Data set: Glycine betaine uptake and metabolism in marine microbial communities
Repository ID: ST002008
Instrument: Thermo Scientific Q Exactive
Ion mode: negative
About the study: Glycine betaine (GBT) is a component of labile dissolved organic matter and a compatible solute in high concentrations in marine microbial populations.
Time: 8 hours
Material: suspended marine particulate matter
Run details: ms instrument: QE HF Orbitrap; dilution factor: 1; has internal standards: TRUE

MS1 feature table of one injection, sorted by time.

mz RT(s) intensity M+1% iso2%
178.0617 1250 1.7e5 - -
185.0826 1250 1.6e5 - -
213.0888 1250 1.6e5 - -
107.0240 1251 6.3e5 - -
159.0669 1251 5.6e5 - -
124.0506 1251 4.8e5 - -
110.0348 1251 4.5e5 - -
121.0397 1251 4.3e5 - -
107.0433 1251 4.3e5 - -
125.0346 1251 4.2e5 - -
149.0460 1251 4.0e5 - -
93.0083 1251 3.5e5 - -
138.0663 1251 3.3e5 - -
161.0460 1251 3.1e5 - -
166.0614 1251 2.8e5 - -
152.0457 1251 2.7e5 - -
172.0622 1251 2.6e5 - -
140.0456 1251 2.4e5 - -
198.0781 1251 2.2e5 - -
144.0558 1251 2.2e5 - -
174.0666 1251 1.9e5 - -
76.9868 1251 1.8e5 - -
205.0727 1251 1.8e5 - -
138.0299 1251 1.7e5 - -
193.0726 1251 1.6e5 - -
165.0774 1251 1.6e5 - -
520.8116 1251 1.5e5 - -
80.9156 1251 1.2e5 - -
108.0192 1252 5.1e5 - -
162.0665 1252 4.5e5 - -
147.0667 1252 4.0e5 - -
202.0730 1252 3.8e5 - -
160.0508 1252 3.8e5 - -
189.0776 1252 3.7e5 - -
137.0347 1252 2.8e5 - -
173.0825 1252 2.6e5 - -
216.0888 1252 2.5e5 - -
173.0462 1252 2.5e5 - -
146.0714 1252 2.4e5 - -
120.0192 1252 2.0e5 - -
184.0623 1252 2.0e5 - -
179.0568 1252 1.9e5 - -
135.0303 1252 1.6e5 - -
72.9919 1252 1.6e5 - -
386.8622 1252 1.6e5 - -
161.0825 1252 1.5e5 - -
151.0504 1252 1.5e5 - -
108.0556 1252 1.5e5 - -
61.0097 1252 1.5e5 - -
151.0617 1252 1.4e5 - -
158.0464 1253 1.4e5 - -
204.0887 1253 1.4e5 - -
87.0188 1253 1.3e5 - -
157.0117 1253 8.8e4 - -
467.8295 1254 1.9e5 - -
462.8497 1256 2.1e5 - -
133.0591 1256 1.4e5 - -
247.9121 1256 1.4e5 - -
291.8955 1257 5.3e5 - -
312.9022 1257 1.2e5 - -
105.9348 1257 9.7e4 - -
397.8598 1258 4.4e5 - -
108.0192 1258 4.1e5 - -
123.9010 1258 2.1e5 - -
300.8945 1258 2.0e5 - -
495.8353 1258 1.8e5 - -
129.0546 1258 1.4e5 - -
93.0082 1259 4.2e5 - -
61.0270 1259 3.0e5 - -
67.0290 1259 2.4e5 - -
123.0189 1259 2.0e5 - -
361.8655 1259 1.9e5 - -
523.8197 1259 1.9e5 - -
188.0572 1259 1.7e5 - -
116.0244 1259 1.5e5 - -
137.9396 1259 1.2e5 - -
520.8124 1259 8.7e4 - -
364.8737 1260 4.9e5 - -
165.0186 1260 1.6e5 - -
546.8258 1260 1.4e5 - -
439.8450 1261 1.8e5 - -
60.9565 1261 3.5e5 - -
336.8890 1262 2.8e5 - -
117.0182 1262 2.1e5 - -
247.9121 1262 2.0e5 - -
352.8945 1263 1.5e5 - -
333.8804 1264 2.4e5 - -
492.8276 1264 1.9e5 - -
341.8692 1264 1.7e5 - -
199.1698 1264 1.3e5 - -
406.8589 1265 2.1e5 - -
129.0547 1265 1.5e5 - -
61.0047 1266 2.7e5 - -
88.0028 1266 1.7e5 - -
171.1384 1266 1.6e5 - -
61.0037 1267 4.1e5 - -
60.9666 1267 3.0e5 - -
258.9094 1267 1.7e5 - -
512.8234 1269 1.3e5 - -
129.0911 1270 1.7e5 - -
